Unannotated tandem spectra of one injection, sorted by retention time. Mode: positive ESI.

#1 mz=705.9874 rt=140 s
strong (>30%): 644.0103 705.9807
medium (5-30%): 352.9412 458.0647 477.9942 490.2507 496.9717 506.8700 530.3961 535.9474 551.1008 622.0261 645.0029 667.9625

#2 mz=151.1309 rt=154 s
strong (>30%): 135.1039
medium (5-30%): 91.0542 95.0705 107.0455 108.0817 110.9726 116.9300 119.0652 120.0799 134.0937 134.1243 136.1058 148.1139 151.1292

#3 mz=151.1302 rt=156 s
strong (>30%): 134.0947 135.1036
medium (5-30%): 91.0543 112.0066 120.0807 122.0628 122.0937 128.9839 129.0472 132.0031 134.0713 136.1060 137.1235 151.1290

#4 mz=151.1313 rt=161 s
strong (>30%): 134.0964 135.1018 136.1064 151.1297
medium (5-30%): 93.0669 107.9658 120.0789 121.0890 131.9664 132.0016 132.0739 134.9345 137.1048 146.0286

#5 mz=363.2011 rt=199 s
strong (>30%): 363.1997
medium (5-30%): 110.0562 173.8786 180.0096 193.1433 254.9680 274.9753 305.2534 307.0537 337.2039 347.1139 354.9705 360.3112 361.0974

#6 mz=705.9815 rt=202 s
strong (>30%): 644.0135 705.9778
medium (5-30%): 156.9569 226.1052 314.8977 354.9893 382.8591 434.2358 497.8949 510.4024 525.1427 631.7314 645.0114 685.9614

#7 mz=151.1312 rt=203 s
strong (>30%): 135.1029
medium (5-30%): 91.0466 107.9658 110.0064 110.9747 120.0807 122.0963 125.0564 132.0016 134.0956 136.1050 149.0090 151.1300
weak (<5%): 138.0221

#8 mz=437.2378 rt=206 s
strong (>30%): 437.2362
medium (5-30%): 137.9754 138.9426 195.0983 198.9141 254.0281 310.1727 313.1697 319.9577 385.9732 393.9948 414.1482 416.2205 426.4701

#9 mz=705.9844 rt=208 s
strong (>30%): 644.0083
medium (5-30%): 291.1228 294.8189 329.9742 424.0444 491.8120 505.8401 538.4384 601.4743 602.0235 603.0225 603.9906 622.0331 705.9807

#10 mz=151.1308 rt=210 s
strong (>30%): 134.0957 135.1036
medium (5-30%): 104.0075 106.0635 107.0702 116.9293 120.0779 121.0912 128.9839 136.1080 148.1061 151.1273
weak (<5%): 110.0145 110.9747

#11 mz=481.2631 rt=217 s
strong (>30%): 481.2587
medium (5-30%): 135.0016 152.9954 193.1296 260.9420 276.0095 293.9891 397.1931 401.1375 407.8701 432.4255 436.2123 438.7224 443.4204

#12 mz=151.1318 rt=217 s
strong (>30%): 134.0962 135.1024
medium (5-30%): 96.8956 110.9741 111.0125 119.0652 120.0795 123.0813 130.0076 132.0052 132.9285 136.1059 141.9569 151.1297

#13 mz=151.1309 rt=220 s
strong (>30%): 134.0962 135.1037
medium (5-30%): 91.0543 110.0075 112.9586 117.0650 119.0696 120.0830 132.0042 134.9370 136.0234 136.1022 146.0287 151.1308

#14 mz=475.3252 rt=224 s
strong (>30%): 475.3238
medium (5-30%): 100.9932 192.0276 209.0063 252.9444 308.9260 321.9686 351.9735 354.1837 370.8134 371.2581 403.0131 451.4948 455.0498

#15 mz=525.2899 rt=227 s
strong (>30%): 525.2875
medium (5-30%): 106.0020 142.9355 209.1156 234.9312 269.9460 292.9832 304.0308 329.0926 352.9262 428.9724 446.3335 448.9062 491.5031

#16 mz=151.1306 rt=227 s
strong (>30%): 134.0959 135.1026
medium (5-30%): 91.0561 106.0594 108.0755 110.0105 118.0640 119.0717 120.0806 129.0201 132.0030 132.0785 136.1046 140.0309

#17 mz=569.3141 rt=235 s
strong (>30%): 569.3095
medium (5-30%): 134.9485 257.9991 267.2097 271.9085 284.0356 313.2015 328.9052 345.9288 354.0640 361.8773 449.9529 506.4180 509.5759

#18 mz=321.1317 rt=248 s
strong (>30%): 321.1313
medium (5-30%): 136.0141 144.0943 168.1118 177.9304 178.0473 184.0482 195.1790 215.9513 240.8463 241.0595 245.0932 254.0440 298.9993

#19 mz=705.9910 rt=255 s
strong (>30%): 644.0087
medium (5-30%): 175.0249 259.9818 326.9086 393.9120 395.0306 454.4093 469.8408 493.4999 551.7604 621.6085 622.0383 625.5098 645.0065

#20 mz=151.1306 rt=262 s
strong (>30%): 134.0939 135.1029
medium (5-30%): 111.9687 119.0696 120.0815 122.0906 128.9862 132.0015 133.0685 135.9027 136.1067 137.1095 140.0144 151.1304

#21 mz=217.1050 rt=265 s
strong (>30%): 217.1043
medium (5-30%): 111.0817 112.9881 149.0674 156.9021 159.0910 169.0135 169.0472 174.0467 174.9958 186.0706 187.1309 193.0079 202.1297

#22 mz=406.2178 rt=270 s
strong (>30%): 406.2151
medium (5-30%): 107.9701 226.8961 236.9489 240.0070 244.2247 258.9590 291.8842 321.9402 342.2407 345.1777 370.9056 381.0120 390.4239

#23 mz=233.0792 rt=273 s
strong (>30%): 233.0772
medium (5-30%): 101.9436 129.9464 131.0058 134.0184 141.9546 142.0139 150.9639 185.1299 190.1075 192.9334 210.9444 212.0095 230.2148

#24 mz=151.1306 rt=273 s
strong (>30%): 135.1039
medium (5-30%): 93.0690 115.0558 121.0891 123.0814 134.0964 136.1064 151.1297
weak (<5%): 94.0622 107.0785 123.0549 128.0229 132.0051 148.1044

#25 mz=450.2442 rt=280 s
strong (>30%): 450.2418
medium (5-30%): 123.1145 177.1164 231.0974 280.8815 292.0644 321.2158 324.9576 346.0658 376.9748 389.6850 419.4834 426.1826 447.7328

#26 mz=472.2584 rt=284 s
strong (>30%): 472.2554
medium (5-30%): 167.9854 195.1179 199.8894 251.9958 288.9470 331.0888 355.0346 411.8712 419.1002 424.9016 444.9977 451.4317 461.7570

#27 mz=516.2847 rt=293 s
strong (>30%): 516.2847
medium (5-30%): 305.1565 323.2200 326.9663 337.2702 343.1619 350.0834 413.0840 435.3360 455.3093 463.0539 473.2118 478.0644 514.2050

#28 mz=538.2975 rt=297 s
strong (>30%): 538.2962
medium (5-30%): 175.1382 231.0521 259.1129 327.2147 366.1340 374.4097 433.9544 483.4318 502.3107 513.7629 535.7592 535.8000 536.2799

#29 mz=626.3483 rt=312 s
strong (>30%): 623.0300 624.0309
medium (5-30%): 276.1519 303.9408 311.0181 391.9276 415.9730 455.4536 477.9816 478.9800 485.9774 541.0065 553.0093 626.3455

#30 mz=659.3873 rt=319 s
strong (>30%): 338.9352 365.2091 457.2138 479.1573 503.8194 506.8079 519.6031 541.8803 542.8815 549.8781 566.0495 642.5227 657.3736 659.3907

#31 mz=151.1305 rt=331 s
strong (>30%): 134.0962 135.1036
medium (5-30%): 91.0532 92.0493 94.0672 106.0643 107.0736 110.9769 120.0789 132.0027 136.1053 137.1137 151.1288
weak (<5%): 106.0452

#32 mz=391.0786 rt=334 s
strong (>30%): 166.9839 248.0692 391.0758
medium (5-30%): 165.9803 168.9800 227.0371 241.0552 249.0690 251.0805 257.0762 259.0680 269.0683 278.0743 291.2012

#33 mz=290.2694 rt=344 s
strong (>30%): 290.2675
medium (5-30%): 104.9760 106.0882 118.0877 209.1906 214.9960 221.0968 222.8968 226.0964 229.1561 237.0930 248.9500 268.1378 272.2610

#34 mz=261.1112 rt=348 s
strong (>30%): 261.1115
medium (5-30%): 100.9874 118.9220 130.9330 142.9999 147.1130 155.0877 158.0636 165.9795 186.0925 197.9730 204.0992 217.9888 259.1450

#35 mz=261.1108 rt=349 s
strong (>30%): 261.1087
medium (5-30%): 132.0077 138.9638 170.0087 185.1353 194.9956 221.9737 227.1300 231.0732 238.9414 241.1615 247.0476 247.9556 259.0904

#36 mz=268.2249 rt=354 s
strong (>30%): 268.2223
medium (5-30%): 136.9466 146.1034 156.8898 172.9616 185.0461 189.0390 198.9733 204.9751 216.9207 223.9590 243.1159 249.1481 252.9669

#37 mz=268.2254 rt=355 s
strong (>30%): 268.2238
medium (5-30%): 96.0902 98.9755 169.1043 187.8721 188.9131 191.0329 222.9979 227.1721 229.9976 244.1129 246.9915 247.1510 258.9977

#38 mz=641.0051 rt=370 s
strong (>30%): 133.0877 190.1169 212.1313 221.1354 312.9058 420.2583 468.4787 473.4456 480.4956 521.8602 544.0089 558.9363 580.1760 641.0131

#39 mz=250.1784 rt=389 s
strong (>30%): 250.1757
medium (5-30%): 101.9497 137.1330 149.0579 165.9924 172.1120 173.9288 188.9132 190.9346 194.1075 208.1704 216.0568 228.9214 248.0844

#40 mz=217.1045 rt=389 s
strong (>30%): 217.1048
medium (5-30%): 100.9334 119.8942 128.9864 130.9945 138.0201 169.8973 174.9987 177.0054 179.0075 183.0425 191.0694 194.0021 195.1348

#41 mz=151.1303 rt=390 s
strong (>30%): 134.0963 135.1042
medium (5-30%): 118.0608 120.0788 133.0847 136.1069 151.1305
weak (<5%): 106.0623 107.0848 110.0080 122.0943 137.1089 138.0855 149.1161

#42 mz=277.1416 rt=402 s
strong (>30%): 158.9607 163.1075 187.9706 194.9284 202.0507 203.9818 205.9935 212.9844 220.9342 233.1868 242.9917 257.9737 260.1456 266.1147

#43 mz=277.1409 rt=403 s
strong (>30%): 277.1399
medium (5-30%): 107.9639 147.9761 162.9348 178.1669 183.0077 213.1268 219.0568 220.9668 230.0882 235.1359 243.0258 253.8983 259.1642

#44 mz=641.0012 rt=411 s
strong (>30%): 107.9660 150.8931 223.9648 325.2053 348.1608 454.1210 454.9187 457.0648 516.4775 562.3339 602.0159 624.6541 638.4379 640.9951

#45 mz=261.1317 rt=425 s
strong (>30%): 261.1283
medium (5-30%): 142.1634 144.9941 167.1457 177.0026 181.9565 186.9215 191.0253 195.9278 207.9405 215.1100 221.0319 226.1444 244.9781

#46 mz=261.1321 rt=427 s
strong (>30%): 261.1292
medium (5-30%): 131.0833 159.1163 164.8712 176.9205 180.0180 191.9754 198.9424 209.9542 213.1704 214.9275 237.0257 241.0257 243.1739

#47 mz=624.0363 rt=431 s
strong (>30%): 622.0294
medium (5-30%): 393.9711 455.9877 477.9897 540.0043 558.0156
weak (<5%): 289.9435 331.9545 373.9594 413.9771 475.9936 624.0345

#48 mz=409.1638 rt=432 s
strong (>30%): 409.1620
medium (5-30%): 184.0754 227.1452 253.0555 284.0492 291.3440 298.8929 318.3652 323.2186 337.0693 351.3880 377.0485 391.0800 400.9745

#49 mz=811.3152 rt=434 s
strong (>30%): 425.1360
medium (5-30%): 184.0619 347.4223 391.8726 409.1592 410.1635 426.1367 427.1312 428.1335 450.4726 581.2839 614.8689 675.7632 746.0032

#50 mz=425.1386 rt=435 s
strong (>30%): 425.1373
medium (5-30%): 176.9656 184.9404 189.1676 204.0529 240.0503 306.1169 313.2087 320.9734 328.1766 333.1419 350.9964 359.2106 402.0992

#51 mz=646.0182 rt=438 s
strong (>30%): 644.0126
weak (<5%): 197.0020 229.1534 288.9136 313.1385 327.8777 353.2299 445.3091 456.9675 470.9205 513.8445 559.5251 560.8253 568.6289

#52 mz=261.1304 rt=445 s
strong (>30%): 261.1300
medium (5-30%): 101.9457 121.0651 146.9683 157.0794 160.0844 180.9592 198.0760 203.9762 205.1176 217.0732 220.0182 232.2002 233.2051

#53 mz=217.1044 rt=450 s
strong (>30%): 217.1038
medium (5-30%): 125.0923 131.0355 134.0923 147.9955 156.0037 158.1538 158.9256 168.9802 172.1094 176.0930 196.0867 204.0700 213.0949

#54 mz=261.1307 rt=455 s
strong (>30%): 261.1305
medium (5-30%): 91.0563 101.9497 147.0793 154.0732 194.0104 201.9291 218.9406 218.9950 219.9859 228.8732 245.1807 247.0853 249.0193

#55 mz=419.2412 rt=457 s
strong (>30%): 419.2393
medium (5-30%): 115.0433 166.9888 217.1537 238.1055 257.8875 274.9265 313.2044 338.8695 361.0074 380.9070 381.9336 388.4292 392.9570

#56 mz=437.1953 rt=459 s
strong (>30%): 437.1914
medium (5-30%): 142.9738 175.0382 190.9593 210.0899 253.1157 263.9084 264.9214 293.9145 346.9960 379.9370 388.8922 413.6872 419.1455

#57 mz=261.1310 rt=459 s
strong (>30%): 111.0127 158.9281 159.1138 178.9435 179.9620 182.9862 187.0468 203.1385 206.0022 218.9332 222.1755 248.7242 254.9492 259.1048

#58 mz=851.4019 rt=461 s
strong (>30%): 437.1915 438.1975
medium (5-30%): 455.9937 472.5587 475.8481 550.0186 628.3708 644.0078 649.3975 686.8963 690.1654 722.8234 759.0081 808.9650

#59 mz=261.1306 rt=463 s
strong (>30%): 261.1315
medium (5-30%): 118.9199 119.9662 168.9647 171.0771 172.9695 174.0128 184.9379 208.0009 228.9696 239.0247 243.0818 259.1723 259.2829

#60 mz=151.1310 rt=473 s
strong (>30%): 134.0952 135.1033
medium (5-30%): 118.0664 120.0826 136.1068 151.1293
weak (<5%): 97.9880 104.0585 106.0617 121.0301 122.0592 131.8364 132.0803 148.1094

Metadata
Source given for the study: mixed oral bacterial isolates
Mass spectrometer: maXis
Material: biofilm extract
Study: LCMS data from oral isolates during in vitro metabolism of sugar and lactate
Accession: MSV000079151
